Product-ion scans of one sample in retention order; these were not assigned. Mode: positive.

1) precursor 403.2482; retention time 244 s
strong (>30%): 401.2302 403.2424
medium (5-30%): 105.0591 185.1386 217.0859 277.1822 283.1432 304.1629 315.1952 334.2119 345.2166 364.1743 376.1711 401.3338

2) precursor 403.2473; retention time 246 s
strong (>30%): 401.2291 403.2447
medium (5-30%): 132.0289 141.0678 184.8678 196.0987 217.0486 250.1705 262.0955 265.1817 307.8812 314.1817 330.0983 337.0887

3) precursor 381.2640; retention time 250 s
strong (>30%): 381.2609
medium (5-30%): 315.1986 361.2402 379.2437
weak (<5%): 131.0679 153.1226 176.1089 187.0364 243.1036 272.1071 290.1553 310.9726 314.2135 340.2386

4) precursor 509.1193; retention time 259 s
strong (>30%): 509.1141
medium (5-30%): 93.0697 129.0680 149.1270 218.9202 223.1397 258.2333 411.2501 436.1976 454.2465 470.0944 474.2288 498.0601 507.2680

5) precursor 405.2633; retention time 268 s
strong (>30%): 403.2470 405.2617
medium (5-30%): 101.1207 145.1056 157.0188 163.0359 194.8717 213.1112 253.1354 268.1003 290.1215 329.1121 352.0806 358.2319

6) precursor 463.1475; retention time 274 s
strong (>30%): 463.1446
medium (5-30%): 101.0187 124.9702 158.9602 194.0364 201.0040 356.9750 398.1467 402.8946 417.1934 442.3180 460.2669 461.0129 461.2731

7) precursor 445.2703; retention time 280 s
strong (>30%): 445.2639
medium (5-30%): 105.0712 156.0947 164.1049 181.1120 192.0643 199.0248 216.9195 222.1420 292.1860 368.0545 398.9645 426.3238 443.2444

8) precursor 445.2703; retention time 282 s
strong (>30%): 445.2661
medium (5-30%): 134.0329 139.0398 163.1502 216.0703 226.9677 230.1300 235.0869 314.8770 366.8643 402.1035 415.9620 422.6744 443.3141

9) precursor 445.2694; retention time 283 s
strong (>30%): 445.2674
medium (5-30%): 289.1537 443.2489
weak (<5%): 105.0733 107.0863 111.0437 178.9863 272.1203 314.6864 315.1032 373.2044 380.1962 385.7347 414.2806

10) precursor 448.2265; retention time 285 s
strong (>30%): 448.2220
medium (5-30%): 155.9902 291.1764 330.2428 432.3116 445.2670 446.2639
weak (<5%): 163.1501 171.1209 214.1029 227.9641 250.1862 323.1488 327.1504

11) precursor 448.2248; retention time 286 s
strong (>30%): 448.2206
medium (5-30%): 114.1078 127.0389 195.0995 209.2183 226.9541 290.1587 356.1666 415.2480 429.3334 430.1029 432.3036 445.2642 446.2625

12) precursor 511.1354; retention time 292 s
strong (>30%): 511.1323
medium (5-30%): 199.0839 214.1293 261.9377 270.8512 327.0967 350.0220 360.8433 365.2057 383.2151 453.2624 454.2623 470.9713 509.2833

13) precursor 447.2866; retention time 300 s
strong (>30%): 445.2621 447.2815
weak (<5%): 137.0946 215.0943 226.9467 233.1379 288.1179 355.2206 362.2169 381.2059 414.2913 429.3251 430.1915 445.1809

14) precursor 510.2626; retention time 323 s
strong (>30%): 510.2596
medium (5-30%): 258.1343 263.1210 336.1793 339.1820 434.0764 440.0097 464.2528 493.3013 498.4913 507.2495 508.2772 508.3195 508.4751

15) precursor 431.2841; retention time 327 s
strong (>30%): 431.2808
medium (5-30%): 147.1035 160.1121 290.1677 291.1630 292.1627 411.2870 429.2197 429.2657
weak (<5%): 254.1954 314.1854 378.2120 413.3008 427.9655

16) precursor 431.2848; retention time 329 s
strong (>30%): 431.2834
medium (5-30%): 147.1058 254.1910 290.1648 292.1631
weak (<5%): 105.0673 158.9621 160.1119 161.1053 226.9524 291.1696 389.2220 393.2492 429.2613

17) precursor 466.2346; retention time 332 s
strong (>30%): 466.2323
medium (5-30%): 131.0862 159.1107 174.0785 181.9918 192.1088 220.9336 282.1595 360.2578 408.2012 427.2784 432.3661 450.2307 450.2813

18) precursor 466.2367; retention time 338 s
strong (>30%): 466.2326
weak (<5%): 107.9677 135.1391 234.1472 235.1468 240.1802 241.1766 255.0741 258.1872 290.1455 302.1740 335.2136 390.1218 450.2920

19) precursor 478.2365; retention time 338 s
strong (>30%): 478.2333
weak (<5%): 145.0529 188.0642 211.1460 248.0756 279.1887 338.2376 341.3303 414.7822 460.2270 468.9010 476.0044 476.3077 476.3572

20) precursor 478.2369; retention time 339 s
strong (>30%): 478.2330
weak (<5%): 476.2826 476.3727

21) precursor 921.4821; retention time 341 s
strong (>30%): 466.2319 467.2356 468.2294 478.2306 480.2279
medium (5-30%): 213.1314 234.1450 469.2297 479.2365 526.3774 677.9944 789.9958 850.8274 906.3818

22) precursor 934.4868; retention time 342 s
strong (>30%): 478.2318 479.2358 480.2308
medium (5-30%): 481.2319
weak (<5%): 234.1479 302.8797 346.0637 467.2294 478.0466 478.3295 482.2440 485.3152 499.2071 789.9322

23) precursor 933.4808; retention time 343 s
strong (>30%): 478.2327 479.2356 480.2305
medium (5-30%): 481.2293
weak (<5%): 482.2371

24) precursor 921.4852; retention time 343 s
strong (>30%): 466.2304 467.2342 468.2409 478.2306
medium (5-30%): 235.1481 310.7342 344.1783 469.2324 479.2367 480.2281 639.2659 659.3896 677.9727 789.9823

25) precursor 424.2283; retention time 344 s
strong (>30%): 424.2249
medium (5-30%): 123.0817 164.0664 166.0947 185.0167 200.0681 218.0562 243.1472 243.9392 275.7109 284.2059 288.1046 378.2440 410.1685

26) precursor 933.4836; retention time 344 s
strong (>30%): 478.2331 480.2296
medium (5-30%): 479.2357 481.2330

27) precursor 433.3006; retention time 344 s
strong (>30%): 292.1821 433.2960
medium (5-30%): 160.1102 249.1895 293.1839 294.1772 295.1797 392.1644 425.1950 431.2439 431.2786
weak (<5%): 133.0968 174.7908 424.7437

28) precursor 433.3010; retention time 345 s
strong (>30%): 292.1820 433.2978
medium (5-30%): 293.1842 294.1810
weak (<5%): 160.1125 210.1145 216.1777 226.9529 290.1699 295.1800 321.1366 325.1592 415.2846 431.2762

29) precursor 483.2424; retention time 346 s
strong (>30%): 480.2307 481.2314
weak (<5%): 109.0996 133.0967 136.0706 174.0967 193.0486 280.1469 372.0556 399.8875 417.2172 426.2335 468.2798 470.2026

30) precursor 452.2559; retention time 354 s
strong (>30%): 424.2251 452.2509
medium (5-30%): 72.9649 107.0492 155.0273 165.0496 218.0550 242.1331 339.8714 360.2497 383.0109 391.6793 411.3471 450.2427

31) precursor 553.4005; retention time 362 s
strong (>30%): 553.3972
medium (5-30%): 125.0614 147.1169 153.1684 157.1325 252.2314 266.1942 274.1730 331.2424 369.8520 421.1664 428.2623 525.4113 537.2975

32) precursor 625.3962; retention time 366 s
strong (>30%): 625.3927
medium (5-30%): 141.1318 173.1267 213.1259 235.1177 288.9263 337.0965 346.2383 392.2435 397.2299 443.1346 472.1346 570.3953 623.3344

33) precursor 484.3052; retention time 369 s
strong (>30%): 484.3039
medium (5-30%): 481.2329
weak (<5%): 137.1268 202.1185 309.2170 316.1147 353.1272 355.8477 403.2661 442.5439 472.8611 476.3168 481.2981 482.2488

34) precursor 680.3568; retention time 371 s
strong (>30%): 680.3520
medium (5-30%): 482.2084 581.2849 582.2841 607.6469
weak (<5%): 215.1003 287.2268 466.2249 467.2384 512.2993 535.2756 578.2744 622.2509 638.0536

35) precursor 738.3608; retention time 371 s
strong (>30%): 738.3560
medium (5-30%): 161.1304 179.1461 361.2518 374.6979 416.1977 485.2892 638.3100 639.2902 640.2941 662.4492 680.4167 718.9821 735.4359

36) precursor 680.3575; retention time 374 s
strong (>30%): 680.3522
medium (5-30%): 581.2838 582.2886
weak (<5%): 193.0838 268.0947 366.1769 367.1628 466.2326 467.2364 482.2167 483.2237 535.2748 583.2917 608.3327

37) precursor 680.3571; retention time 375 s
strong (>30%): 680.3522
medium (5-30%): 466.2299 482.2133 581.2830 582.2880
weak (<5%): 268.0929 367.1645 368.1605 481.2308 483.2190 484.2848 535.2871 536.2745 583.2898

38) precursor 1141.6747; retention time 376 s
strong (>30%): 680.3467 681.3541
medium (5-30%): 206.1151 312.1779 313.2760 336.1797 389.1983 422.2261 484.3278 589.2626 682.3558 689.6581 917.3513 1042.5891

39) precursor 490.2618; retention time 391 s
strong (>30%): 488.2534 490.2577
medium (5-30%): 215.1441 237.0043 262.1774 267.1594 332.0723 384.1886 403.1741 406.2338 419.1630 422.1307 424.8954 461.2050

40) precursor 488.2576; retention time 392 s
strong (>30%): 488.2524
medium (5-30%): 131.0838 154.0106 262.1825 292.1794 301.1436 354.8907 394.1770 406.2346 419.1873 429.2263 452.3317 485.3021 486.3321

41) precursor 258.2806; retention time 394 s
strong (>30%): 258.2788
medium (5-30%): 77.0673 155.0918 207.1713 241.2699 256.2637 256.2976
weak (<5%): 139.1125 160.1163 169.1195 180.9888 189.1629 189.9821 219.0971

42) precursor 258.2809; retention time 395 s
strong (>30%): 256.2984 258.2783
medium (5-30%): 95.0967 107.0863 137.0964 141.1458 153.0093 187.1016 189.1625 190.9984 206.8785 219.1118 245.1497 256.2567

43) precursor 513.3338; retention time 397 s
strong (>30%): 416.2767 513.3289
medium (5-30%): 222.8458 226.9948 247.1327 417.2822 473.6705 494.3012 511.2258
weak (<5%): 176.1565 217.0868 343.2779 428.1960 497.2971

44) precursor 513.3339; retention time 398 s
strong (>30%): 513.3306
medium (5-30%): 416.2768 417.2793
weak (<5%): 226.9510 279.2085 356.1518 367.1926 372.2866 373.2893 416.3379 418.2817 451.2448 511.2339 511.3068

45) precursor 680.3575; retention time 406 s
strong (>30%): 680.3505
medium (5-30%): 268.0923 304.2225 381.1737 419.7304 453.2109 468.1996 469.2051 559.7084 564.2635 577.2948 581.2812 602.4196 678.4771

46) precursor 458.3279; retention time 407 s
strong (>30%): 458.3240
medium (5-30%): 262.1785 290.1762
weak (<5%): 78.9500 137.0615 219.1326 263.1785 291.1736 301.1505 303.2160 346.8679 439.3307 440.3107 456.3205

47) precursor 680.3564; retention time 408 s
strong (>30%): 680.3519
medium (5-30%): 218.0086 247.0607 270.1049 271.1789 291.2328 301.1505 349.1996 468.1990 469.2043 563.2668 581.2897 582.2812 678.4739

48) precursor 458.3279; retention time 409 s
strong (>30%): 458.3232
medium (5-30%): 262.1756 290.1712 291.1757
weak (<5%): 166.0969 167.1039 263.1787 301.1396 355.6704 393.1876 399.0516 416.1563 417.7453 430.3065

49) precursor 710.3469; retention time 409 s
strong (>30%): 710.3397
medium (5-30%): 498.1844
weak (<5%): 151.9744 196.2128 209.1546 399.2146 430.2075 499.1952 528.1683 611.2653 631.3984 638.3151 661.8386 708.3735

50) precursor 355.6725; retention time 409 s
strong (>30%): 355.6706
medium (5-30%): 97.1063 183.0831 267.9466 276.1103 311.1406 313.2894 315.0980 331.3083 334.6626 335.2454 347.2046 353.2273 353.3395

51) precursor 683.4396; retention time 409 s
strong (>30%): 680.3523 681.3547 683.4333
medium (5-30%): 135.0832 268.0847 387.3972 417.2167 468.1973 469.2081 483.2181 506.2260 520.8206 616.1334 666.5936

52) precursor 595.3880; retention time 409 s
strong (>30%): 187.0361 218.0905 309.2057 318.1200 347.2640 355.6742 378.1649 416.2862 458.3165 481.3153 509.2772 510.2822 550.3566 552.2726

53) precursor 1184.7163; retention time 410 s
strong (>30%): 694.3669 695.3692
medium (5-30%): 696.3732
weak (<5%): 513.3294 697.3707

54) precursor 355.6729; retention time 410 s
strong (>30%): 355.6698
weak (<5%): 107.1275 131.0906 151.0706 185.0789 199.0361 294.1251 297.1365 299.1022 313.2979 314.7111 315.1078 318.1736 324.0548

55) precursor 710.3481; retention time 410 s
strong (>30%): 710.3431
weak (<5%): 199.1147 228.0874 251.1284 278.1218 281.1938 321.1449 345.1794 467.1004 498.1888 593.2589 596.2932 611.2687 612.3508

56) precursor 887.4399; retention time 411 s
strong (>30%): 707.3666 887.4349
medium (5-30%): 603.3561 615.3193 647.3481 648.3524 663.3853 675.3376 676.3463 708.3727 709.3757 767.3906 768.4084 827.4088

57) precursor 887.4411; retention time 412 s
strong (>30%): 707.3680 708.3717 767.3934 887.4305
medium (5-30%): 178.0339 603.3622 616.3307 647.3516 675.3499 694.3723 709.3757 768.3908 827.4122 828.4135

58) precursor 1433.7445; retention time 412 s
strong (>30%): 694.3662 695.3697
medium (5-30%): 696.3713 716.3502 717.3447 762.3560 763.3496
weak (<5%): 321.1127 672.3411 694.2403 694.4636 695.2978 718.3517 905.5187

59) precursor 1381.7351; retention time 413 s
strong (>30%): 710.3400 711.3406
medium (5-30%): 694.3629 712.3463
weak (<5%): 97.0632 289.1524 360.1250 666.4142 695.3678 709.6883 710.2307 713.3410 813.2034 1253.6992

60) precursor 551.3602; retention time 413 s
strong (>30%): 551.3547
medium (5-30%): 355.6703
weak (<5%): 171.0583 199.0941 303.1357 357.1546 399.7318 425.2022 465.2306 493.3008 508.2463 510.4845 529.4955 545.3580

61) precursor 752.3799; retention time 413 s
strong (>30%): 752.3688
medium (5-30%): 201.1106 285.1119 316.1422 356.2036 514.2239 538.2386 540.2183 635.2864 653.2996 694.3687 695.3646 748.3873
weak (<5%): 326.1010

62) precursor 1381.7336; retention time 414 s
strong (>30%): 710.3424 711.3462
medium (5-30%): 262.1789 283.1192 419.3455 492.2848 592.2944 686.2842 694.3658 695.3718 711.4385 712.3466 1034.2041 1067.6055

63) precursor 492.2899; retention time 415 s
strong (>30%): 492.2852
medium (5-30%): 262.1799
weak (<5%): 263.1789 288.9241 290.1725 291.1743 355.6632 362.2716 363.2771 394.3007 453.2925 459.3170 482.9590 490.2715

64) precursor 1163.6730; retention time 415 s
strong (>30%): 694.3664 695.3691
medium (5-30%): 696.3737

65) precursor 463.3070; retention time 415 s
strong (>30%): 463.3019
medium (5-30%): 337.1605 377.1951
weak (<5%): 142.0623 156.0872 282.1558 337.6552 353.6842 354.8755 391.2108 417.1642 419.2441 420.1942 450.2723

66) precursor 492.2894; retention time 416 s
strong (>30%): 492.2848
medium (5-30%): 262.1782 290.1735
weak (<5%): 253.0910 263.1797 291.1737 336.2962 362.2714 379.1956 382.4193 383.2115 453.2949 459.3193 490.2754

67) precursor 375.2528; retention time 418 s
strong (>30%): 355.6688 356.1698 375.2519
medium (5-30%): 97.1055 235.1266 328.6571 336.2488 343.6688 350.2044 355.1794 356.6689 357.4185 357.6687 358.1677

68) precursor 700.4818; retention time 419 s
strong (>30%): 696.3726 697.3759
medium (5-30%): 381.1904 456.2088 481.2526 482.2164 483.2182 483.2609 484.2205 485.2198 580.2958 597.3109 598.3054 698.3810

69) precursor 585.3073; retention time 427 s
strong (>30%): 585.3043
medium (5-30%): 507.2703 525.2804
weak (<5%): 149.0543 193.1003 247.1358 263.0664 265.1656 295.1673 301.1884 357.2380 380.1692 405.3389 429.2414

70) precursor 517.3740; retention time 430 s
strong (>30%): 517.3692
medium (5-30%): 106.0161 138.0865 288.1353 375.2573 409.2761 421.2754 427.2869 439.2820 457.3037 469.2958 499.3041 514.3334 515.3431

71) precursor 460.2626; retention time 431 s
strong (>30%): 460.2588
medium (5-30%): 171.1135 219.0975 292.1118 316.1963 365.7260 380.3132 391.2155 397.3199 414.9606 420.2521 441.3172 443.3298 458.3224

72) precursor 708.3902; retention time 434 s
strong (>30%): 708.3811
medium (5-30%): 268.0940 482.2107 496.2379 534.7034 595.2990 673.3109
weak (<5%): 166.1402 273.1394 345.1599 434.9235 536.4398 639.3872 688.2272

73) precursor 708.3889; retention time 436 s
strong (>30%): 708.3832
medium (5-30%): 482.2173 483.2162
weak (<5%): 146.9987 226.9517 366.8726 484.2187 496.2320 566.2842 591.3062 595.2996 596.3052 624.3387 705.3683

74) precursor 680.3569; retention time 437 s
strong (>30%): 468.2000 680.3495
medium (5-30%): 99.0461 158.9679 183.1269 226.9652 236.1297 316.1187 335.1592 348.1895 417.4907 469.1969 563.2840 621.0662

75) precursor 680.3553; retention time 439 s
strong (>30%): 468.1997 680.3512
medium (5-30%): 193.2167 223.0303 268.0894 331.1520 362.2440 401.2346 449.2771 469.2033 480.2782 520.3408 550.6805 588.8187

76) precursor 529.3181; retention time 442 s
strong (>30%): 243.2213 270.2387 288.1683 300.1527 381.2755 430.2969 431.2876 466.3004 489.1765 492.3555 497.8247 519.8493 526.3422 527.3355

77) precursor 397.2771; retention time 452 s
strong (>30%): 397.2742
medium (5-30%): 191.0646 197.0749 201.0887 205.1991 271.1301 321.2444 379.2611
weak (<5%): 190.1086 266.1261 301.1474 320.1655 367.2577 380.2757

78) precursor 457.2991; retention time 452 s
strong (>30%): 397.2727 398.2769 415.2838
medium (5-30%): 173.0569 181.9383 226.1053 251.1762 323.2748 337.2464 379.2620 380.2898 399.2895 416.2842 457.2964

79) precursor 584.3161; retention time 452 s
strong (>30%): 509.2881 510.2916 527.2972
medium (5-30%): 419.2538 421.2683 449.2693 467.2765 468.2796 528.3022 584.3098
weak (<5%): 397.2716 495.2431 545.7912 554.2929

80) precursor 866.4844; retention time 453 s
strong (>30%): 584.3096 584.8122 585.3090
medium (5-30%): 185.0981 397.2817 409.2795 506.7743 515.3223 525.2557 526.2655 527.2917 585.8182 587.3215 588.3148

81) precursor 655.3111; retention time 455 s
strong (>30%): 509.2853 587.3173 588.3167
medium (5-30%): 189.0536 419.2616 421.2705 462.2704 483.2537 510.2825 527.2993 543.2697 553.2384 589.3311 591.3184

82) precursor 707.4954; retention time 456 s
strong (>30%): 707.4933
medium (5-30%): 111.0774 117.0694 199.1319 219.2124 220.9427 226.9530 303.0812 315.2839 376.3221 409.1993 482.2163 484.7550 553.2991

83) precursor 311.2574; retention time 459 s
strong (>30%): 311.2556
medium (5-30%): 114.0653 147.1216 210.1203 215.1002 243.0633 243.9360 249.9063 268.1687 269.1473 285.1527 309.1314 309.2036 309.2482

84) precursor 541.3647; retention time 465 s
strong (>30%): 541.3594
medium (5-30%): 294.1663 301.1885 327.0032 341.1425 400.3249 444.3058 445.3096 448.3110 478.8045 481.3610 498.4829 510.4630 527.6937

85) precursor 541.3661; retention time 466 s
strong (>30%): 444.3041 541.3599
medium (5-30%): 159.1259 256.9658 284.3134 299.1991 309.2486 398.6910 399.2755 400.3257 407.0682 445.3056 475.7699 485.1275

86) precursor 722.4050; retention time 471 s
strong (>30%): 722.3975
medium (5-30%): 381.1791 510.2419
weak (<5%): 264.9253 268.0916 279.1912 280.9098 511.2444 605.3127 606.3546 624.3320 701.4193 719.3062 720.1658

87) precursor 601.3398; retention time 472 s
strong (>30%): 601.3341
medium (5-30%): 392.3166 523.3048
weak (<5%): 301.1436 358.1791 401.1066 432.3659 465.2959 481.2914 524.3104 541.3135 569.2973 599.2766 599.3281

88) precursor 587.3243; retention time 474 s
strong (>30%): 587.3199
medium (5-30%): 257.1190 352.1818 510.2910 522.1630 527.2934 528.3061 529.0073 584.8826
weak (<5%): 159.1083 160.9109 239.2281 421.2769 584.7977

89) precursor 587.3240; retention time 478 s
strong (>30%): 587.3159
medium (5-30%): 205.1105 226.9618 270.8480 288.9214 367.2688 374.2968 422.2124 438.2625 498.3052 509.2800 527.3092 583.8878 584.4121

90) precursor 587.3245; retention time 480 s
strong (>30%): 587.3204
medium (5-30%): 161.0977 198.1556 249.1550 301.1437 368.1772 374.3023 451.3420 480.3258 509.2895 527.2977 528.2991 534.3488 585.4401

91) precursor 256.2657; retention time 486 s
strong (>30%): 256.2639
weak (<5%): 93.0680 125.0994 130.1213 131.0567 137.0967 146.9746 163.1429 189.1586 190.1663 194.0587 200.1359 213.0011 224.1047

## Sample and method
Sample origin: Cyanobacteria
Instrument: maXis
Preparation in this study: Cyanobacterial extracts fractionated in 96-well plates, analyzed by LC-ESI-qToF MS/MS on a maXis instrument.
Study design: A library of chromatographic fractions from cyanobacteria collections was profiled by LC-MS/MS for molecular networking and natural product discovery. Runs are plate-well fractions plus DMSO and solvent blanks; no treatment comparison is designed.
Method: LC-ESI-qToF MS/MS, maXis
Study: Cyanobacteria
Accession: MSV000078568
